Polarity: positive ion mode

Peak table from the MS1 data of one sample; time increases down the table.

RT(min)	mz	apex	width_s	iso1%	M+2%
1.31	127.042	1.9e1	3	-	-
1.32	161.095	7.2e1	3	-	-
1.32	543.133	3.2e1	4	-	-
1.32	115.048	2.7e1	3	-	-
1.33	136.066	5.7e1	4	-	-
1.33	101.026	2.3e1	4	-	-
1.34	186.011	2.0e1	5	-	-
1.35	382.088	2.5e1	3	-	-
1.35	263.966	1.9e1	4	-	-
1.35	167.002	1.7e1	5	-	-
1.36	111.009	2.1e1	7	-	-
1.36	148.062	2.0e1	5	-	-
1.38	141.966	2.9e1	13	-	-
1.38	158.970	2.0e1	11	-	-
1.38	130.969	1.9e1	5	-	-
1.39	401.951	1.9e1	3	-	-
1.39	273.955	1.8e1	4	-	-
1.39	145.013	1.6e1	5	-	-
1.40	123.051	6.0e1	7	-	-
1.40	433.983	2.7e1	4	-	-
1.40	175.027	2.7e1	6	-	-
1.40	189.044	1.9e1	4	-	-
1.41	453.981	2.5e1	5	-	-
1.41	261.065	1.8e1	7	-	-
1.42	401.959	3.3e1	6	-	-
1.42	269.976	2.9e1	3	-	-
1.42	175.031	2.2e1	4	-	-
1.42	191.023	2.1e1	3	-	-
1.44	104.057	3.3e1	4	-	-
1.44	465.978	2.7e1	4	-	-
1.45	431.965	2.6e1	5	-	-
1.45	113.966	2.0e1	7	-	-
1.45	419.974	3.7e1	7	-	-
1.47	148.067	3.3e1	7	-	-
1.47	464.990	2.1e1	4	-	-
1.48	457.983	1.7e1	3	-	-
1.48	444.976	1.5e1	3	-	-
1.49	405.990	6.5e1	4	-	-
1.49	228.054	4.0e1	4	-	-
1.49	123.012	2.9e1	4	-	-
1.50	222.067	6.1e1	4	-	-
1.50	148.063	2.8e1	4	-	-
1.50	446.998	2.0e1	5	-	-
1.50	182.090	1.5e1	4	-	-
1.51	391.988	2.5e1	5	-	-
1.51	322.001	2.1e1	3	-	-
1.51	111.012	6.6e1	4	-	-
1.51	409.025	5.5e1	4	-	-
1.51	157.017	5.1e1	5	-	-
1.51	440.993	4.8e1	4	-	-
1.51	248.037	2.2e1	4	-	-
1.51	589.067	1.7e1	9	-	-
1.51	682.919	1.7e1	2	-	-
1.52	230.996	5.5e1	5	-	-
1.52	215.024	3.7e1	3	-	-
1.52	335.956	3.1e1	5	-	-
1.52	365.999	2.0e1	4	-	-
1.53	673.185	4.5e1	3	27	-
1.54	201.964	2.6e1	8	-	-
1.54	187.114	2.3e1	6	-	-
1.55	229.160	4.8e1	5	-	-
1.56	130.969	2.2e1	3	-	-
1.57	188.097	1.8e1	6	-	-
1.58	130.053	5.4e1	12	-	-
1.58	256.136	3.2e1	6	-	-
1.58	113.970	3.0e1	5	-	-
1.60	141.963	3.7e1	6	-	-
1.60	381.089	3.3e1	4	-	-
1.60	229.164	2.5e1	4	-	-
1.61	139.008	2.5e1	7	-	-
1.62	228.972	4.4e1	3	-	-
1.62	211.966	1.5e1	5	-	-
1.65	211.971	2.0e1	6	-	-
1.65	256.965	1.9e1	4	-	-
1.67	170.088	1.9e1	9	-	-
1.67	229.156	1.6e1	5	-	-
1.68	127.045	1.6e1	3	-	-
1.70	130.970	2.7e1	11	-	-
1.72	182.084	4.3e1	6	-	-
1.73	124.048	2.0e1	9	-	-
1.73	117.939	1.7e1	5	-	-
1.74	127.045	1.9e1	5	-	-
1.77	121.070	1.8e1	10	-	-
1.78	141.964	5.5e1	14	-	-
1.78	166.062	2.9e1	5	-	-
1.79	158.967	4.9e1	15	-	-
1.79	190.082	1.6e1	3	-	-
1.79	186.966	1.6e1	4	-	-
1.80	130.054	7.0e1	5	-	-
1.81	128.957	3.0e1	8	-	-
1.81	313.583	2.3e1	4	-	-
1.81	331.071	2.1e1	4	-	-
1.82	514.128	5.4e1	6	-	-
1.82	385.092	2.4e1	3	-	-
1.85	229.159	6.9e1	8	-	-
1.85	283.136	1.6e1	3	-	-
1.86	289.979	6.1e1	6	-	-
1.86	189.960	3.2e1	4	-	-
1.87	166.067	4.8e1	8	-	-
1.87	269.166	3.9e1	4	-	-
1.87	205.040	3.2e1	7	-	-
1.87	290.991	2.7e1	5	-	-
1.88	666.077	4.3e1	2	-	-
1.88	643.184	2.4e1	4	-	-
1.88	485.118	2.3e1	6	-	-
1.89	152.061	4.8e1	4	-	-
1.89	355.084	4.3e1	5	-	-
1.89	219.142	3.8e1	4	-	-
1.89	298.572	2.2e1	4	-	-
1.89	275.571	1.9e1	4	-	-
1.89	275.027	1.9e1	5	-	-
1.89	241.160	5.7e1	12	-	-
1.89	259.046	2.1e1	5	-	-
1.89	189.007	1.6e1	4	-	-
1.90	113.967	3.9e1	17	-	-
1.90	247.135	3.8e1	7	-	-
1.90	290.141	3.0e1	3	-	-
1.90	219.051	1.7e1	3	-	-
1.90	145.967	1.6e1	2	-	-
1.90	316.075	1.5e1	3	-	-
1.93	169.017	5.8e1	5	-	-
1.93	170.051	3.2e1	5	-	-
1.94	128.954	2.8e1	3	-	-
1.99	229.162	3.5e1	6	-	-
1.99	219.146	3.2e1	3	-	-
2.00	128.957	2.7e1	4	-	-
2.00	113.971	2.6e1	6	-	-
2.01	311.129	1.9e1	3	-	-
2.02	233.154	4.0e1	3	-	-
2.03	385.267	1.9e1	5	-	-
2.04	116.074	3.0e1	6	-	-
2.05	133.111	6.5e1	5	-	-
2.05	288.206	2.9e1	3	-	-
2.05	474.222	2.3e1	5	-	-
2.11	130.969	3.8e1	5	-	-
2.11	141.963	4.9e1	26	-	-
2.11	184.065	3.3e1	3	-	-
2.16	422.115	2.4e1	4	-	-
2.17	478.112	3.4e1	3	-	-
2.17	221.097	1.8e1	2	-	-
2.17	123.047	1.6e1	3	-	-
2.19	128.955	3.6e1	11	-	-
2.20	568.141	5.0e1	3	-	-
2.20	203.085	3.8e1	2	-	-
2.20	420.113	2.8e1	3	-	-
2.22	150.061	6.5e1	5	-	-
2.22	158.001	1.6e1	4	-	-
2.23	269.118	3.7e1	4	-	-
2.26	335.136	3.3e1	3	21	-
2.27	160.078	5.3e1	3	-	-
2.27	209.050	3.3e1	3	-	-
2.27	330.126	1.6e1	3	-	-
2.28	130.969	3.6e1	3	-	-
2.28	140.052	1.8e1	5	-	-
2.30	538.133	6.5e1	3	-	-
2.30	356.023	3.1e1	3	-	-
2.30	141.056	2.0e1	5	-	-
2.32	286.152	3.5e1	4	-	-
2.33	388.224	5.0e1	5	-	-
2.33	158.008	1.7e1	5	-	-
2.33	283.135	5.8e1	5	-	-
2.33	203.063	2.7e1	5	-	-
2.35	162.027	1.7e1	7	-	-
2.37	215.145	3.0e1	9	-	-
2.37	203.058	2.4e1	8	-	-
2.38	314.185	3.3e1	6	-	-
2.40	179.054	4.4e1	7	-	-
2.40	186.962	2.5e1	11	-	-
2.41	535.137	2.4e1	3	-	-
2.42	305.126	5.1e1	2	-	-
2.43	187.066	2.9e1	3	-	-
2.44	169.054	5.1e1	3	-	-
2.44	130.971	4.5e1	15	-	-
2.44	158.005	2.0e1	7	-	-
2.45	247.134	6.2e1	3	-	-
2.45	111.024	1.9e1	21	-	-
2.49	286.181	5.2e1	3	-	-
2.49	171.032	2.0e1	4	-	-
2.50	247.967	4.5e1	4	-	-
2.50	116.074	3.0e1	3	-	-
2.50	233.989	2.7e1	3	-	-
2.51	219.973	7.2e1	4	-	-
2.52	189.965	4.5e1	4	-	-
2.52	351.009	3.3e1	3	-	-
2.55	131.052	7.1e1	3	-	-
2.55	103.058	4.6e1	3	-	-
2.55	149.063	4.6e1	3	-	-
2.56	168.094	1.7e1	5	-	-
2.56	389.202	1.6e1	3	-	-
2.58	137.064	6.4e1	3	14	-
2.59	311.129	4.6e1	3	-	-
2.59	128.956	4.4e1	7	-	-
2.60	158.007	1.8e1	9	-	-
2.60	288.200	1.6e1	2	-	-
2.60	434.166	7.0e1	6	-	-
2.60	338.109	3.9e1	4	-	-
2.60	344.090	2.8e1	4	-	-
2.61	369.108	2.3e1	3	-	-
2.64	169.054	3.7e1	2	-	-
2.64	137.028	2.1e1	3	-	-
2.65	203.144	6.5e1	2	-	-
2.65	370.001	4.7e1	4	-	-
2.65	155.037	4.2e1	4	-	-
2.66	261.048	3.9e1	4	-	-
2.66	227.107	2.9e1	3	-	-
2.66	382.178	3.5e1	3	-	-
2.66	195.129	3.2e1	3	-	-
2.66	433.200	2.2e1	4	-	-
2.67	282.159	3.1e1	3	-	-
2.67	165.062	2.1e1	5	-	-
2.70	202.113	4.0e1	4	-	-
2.73	201.129	2.4e1	2	-	-
2.74	158.010	2.9e1	6	-	-
2.77	274.184	2.3e1	5	-	-
2.77	158.088	2.3e1	6	-	-
2.77	219.056	3.9e1	2	-	-
2.77	516.239	2.1e1	7	-	-
2.78	260.166	4.4e1	3	-	-
2.78	243.144	2.6e1	4	-	-
2.79	242.159	1.9e1	4	-	-
2.81	186.957	2.2e1	8	-	-
2.82	111.023	2.0e1	7	-	-
2.82	346.207	1.8e1	5	-	-
2.85	219.057	4.2e1	2	-	-
2.86	132.104	3.5e1	4	-	-
2.89	186.966	3.1e1	6	-	-
2.89	111.025	1.5e1	6	-	-
2.90	235.148	5.3e1	4	-	-
2.91	229.156	3.7e1	3	-	-
2.91	179.131	1.7e1	3	-	-
2.93	243.139	5.4e1	3	-	-
2.93	247.134	2.7e1	3	-	-
2.93	135.106	4.7e1	4	-	-
2.93	342.218	3.4e1	4	-	-
2.93	328.204	1.9e1	4	-	-
2.94	318.171	2.2e1	5	-	-
2.96	186.961	2.1e1	6	-	-
2.98	359.233	2.2e1	3	-	-
3.01	158.008	2.1e1	19	-	-
3.02	146.063	1.8e1	3	-	-
3.09	253.124	5.1e1	3	-	-
3.09	116.072	2.0e1	7	-	-
3.15	130.971	5.2e1	59	-	-
3.15	294.148	1.7e1	3	-	-
3.17	288.196	2.0e1	4	-	-
3.19	192.069	2.7e1	3	-	-
3.20	206.108	5.2e1	4	-	-
3.20	146.064	3.7e1	3	-	-
3.20	223.113	3.2e1	3	-	-
3.20	303.148	2.5e1	2	-	-
3.20	209.099	2.3e1	3	-	-
3.22	249.081	6.7e1	3	-	-
3.22	484.052	3.0e1	2	-	-
3.22	165.058	2.9e1	3	-	-
3.22	420.159	2.1e1	4	-	-
3.23	295.171	3.8e1	4	-	-
3.23	411.096	2.8e1	4	-	-
3.23	158.085	2.4e1	3	-	-
3.24	267.141	5.4e1	3	-	-
3.24	787.204	2.2e1	3	-	-
3.26	392.192	1.8e1	3	-	-
3.27	743.213	2.1e1	7	-	-
3.28	342.211	2.3e1	3	35	-
3.29	128.955	4.2e1	49	-	-
3.31	419.122	5.5e1	3	-	-
3.31	277.122	3.6e1	2	-	-
3.31	158.009	2.3e1	11	-	-
3.31	514.069	1.7e1	3	-	-
3.32	171.071	3.9e1	3	-	-
3.34	265.164	3.2e1	5	-	-
3.35	227.174	2.1e1	2	-	-
3.35	568.304	1.9e1	3	-	-
3.37	190.054	3.5e1	4	-	-
3.38	114.094	1.6e1	3	-	-
3.39	186.964	2.8e1	10	-	-
3.41	568.117	1.5e1	4	-	-
3.42	113.967	5.4e1	80	-	-
3.43	444.216	3.4e1	3	-	-
3.46	787.236	7.0e1	2	-	-
3.46	147.050	4.3e1	5	-	-
3.47	141.964	3.2e1	13	16	-
3.47	788.230	2.8e1	3	-	-
3.47	169.981	1.5e1	5	-	-
3.49	583.165	3.4e1	4	-	-
3.50	374.236	3.3e1	2	-	-
3.52	128.952	4.2e1	4	-	-
3.52	111.986	1.5e1	5	-	-
3.53	259.112	2.7e1	3	-	-
3.55	594.804	6.4e1	3	42	-
3.55	117.094	5.2e1	3	-	-
3.55	163.100	4.4e1	3	-	-
3.55	127.078	4.3e1	2	-	-
3.55	325.156	2.7e1	4	-	-
3.55	233.990	2.7e1	2	-	-
3.55	457.121	2.4e1	4	-	-
3.56	262.116	2.3e1	3	-	-
3.58	439.192	2.1e1	3	-	-
3.59	295.128	2.7e1	3	-	-
3.59	619.118	1.6e1	4	-	-
3.60	608.111	6.7e1	3	50	-
3.60	1163.301	3.4e1	3	-	-
3.61	634.070	4.1e1	3	-	-
3.61	694.093	1.7e1	4	-	-
3.61	1183.295	1.6e1	3	-	-
3.64	130.161	4.7e1	3	-	-
3.65	727.217	5.7e1	4	-	-
3.65	369.128	1.7e1	5	-	-
3.66	449.112	7.0e1	4	-	-
3.66	295.167	4.8e1	3	-	-
3.67	467.126	6.0e1	4	-	-
3.67	293.127	5.0e1	4	-	-
3.68	186.963	2.6e1	9	-	-
3.69	128.955	3.7e1	19	-	-
3.69	158.007	2.4e1	16	-	-
3.70	147.048	3.2e1	4	-	-
3.70	263.147	2.9e1	4	-	-
3.71	111.022	2.8e1	55	-	-
3.74	420.253	3.3e1	3	-	-
3.74	728.212	2.2e1	3	-	-
3.75	667.847	2.4e1	2	-	-
3.75	158.009	2.3e1	8	-	-
3.77	743.209	3.9e1	5	-	-
3.77	451.132	2.4e1	5	-	-
3.78	452.169	4.7e1	3	-	-
3.78	207.069	2.1e1	5	-	-
3.78	345.216	1.7e1	5	-	-
3.78	744.227	1.5e1	3	-	-
3.79	433.123	2.5e1	4	-	-
3.80	177.062	2.0e1	4	-	-
3.81	607.603	4.0e1	5	-	-
3.81	1163.300	3.4e1	2	-	-
3.81	318.208	2.9e1	3	-	-
3.81	558.270	2.3e1	3	-	-
3.81	341.143	2.1e1	5	-	-
3.81	1214.220	3.4e1	7	-	-
3.83	186.963	2.4e1	5	-	-
3.83	182.083	1.6e1	3	-	-
3.84	473.260	2.4e1	3	-	-
3.85	407.168	1.8e1	4	-	-
3.86	634.065	7.2e1	2	-	-
3.86	608.107	5.7e1	5	59	-
3.86	318.037	1.9e1	3	-	-
3.86	634.558	1.5e1	2	-	-
3.86	597.155	3.8e1	4	-	-
3.86	635.079	3.8e1	4	-	-
3.87	600.113	4.5e1	2	-	-
3.87	599.609	1.8e1	3	-	-
3.88	1182.223	4.5e1	3	-	-
3.88	130.973	3.1e1	4	-	-
3.89	587.137	3.0e1	3	-	-
3.89	597.143	1.8e1	3	-	-
3.90	304.013	1.8e1	2	-	-
3.91	1229.244	2.6e1	2	-	-
3.91	328.037	2.2e1	3	-	-
3.91	273.190	1.9e1	3	-	-
3.92	209.160	6.5e1	2	-	-
3.92	458.226	3.3e1	3	-	-
3.92	524.167	3.0e1	2	-	-
3.92	141.966	2.1e1	3	-	-
3.92	610.568	1.9e1	3	-	-
3.92	177.060	1.6e1	3	-	-
3.92	667.104	3.7e1	4	-	-
3.92	1276.251	3.4e1	2	-	-
3.92	1223.331	2.2e1	3	-	-
3.93	609.151	7.2e1	4	-	-
3.94	663.080	1.7e1	4	-	-
3.94	616.578	1.5e1	3	-	-
3.95	179.075	2.6e1	4	-	-
3.97	640.277	6.9e1	4	-	-
3.97	727.215	6.1e1	2	57	-
3.97	758.230	4.5e1	3	-	-
3.97	147.047	1.6e1	4	-	-
3.99	111.020	3.1e1	11	-	-
3.99	355.073	2.4e1	5	-	-
3.99	371.148	1.6e1	3	-	-
4.00	338.059	3.3e1	4	-	-
4.01	158.008	2.3e1	11	-	-
4.02	130.970	4.8e1	33	-	-
4.02	207.144	3.8e1	4	-	-
4.02	141.966	2.6e1	8	-	-
4.02	227.171	2.5e1	4	-	-
4.03	191.147	6.6e1	3	-	-
4.03	401.166	2.4e1	3	-	-
4.03	127.080	1.7e1	4	-	-
4.03	272.119	6.8e1	3	-	-
4.03	653.809	5.7e1	3	-	-
4.05	591.618	2.3e1	3	-	-
4.06	956.143	5.8e1	3	-	-
4.06	433.115	5.8e1	4	-	-
4.06	569.179	2.8e1	5	-	-
4.08	481.987	2.2e1	3	-	-
4.08	503.202	2.1e1	3	-	-
4.08	787.233	7.0e1	2	-	-
4.08	339.520	6.1e1	2	-	-
4.08	701.107	4.3e1	2	-	-
4.08	788.250	3.6e1	4	-	-
4.08	699.119	2.6e1	3	-	-
4.09	293.071	4.4e1	4	-	-
4.09	436.024	3.5e1	4	-	-
4.09	1071.128	3.0e1	2	-	-
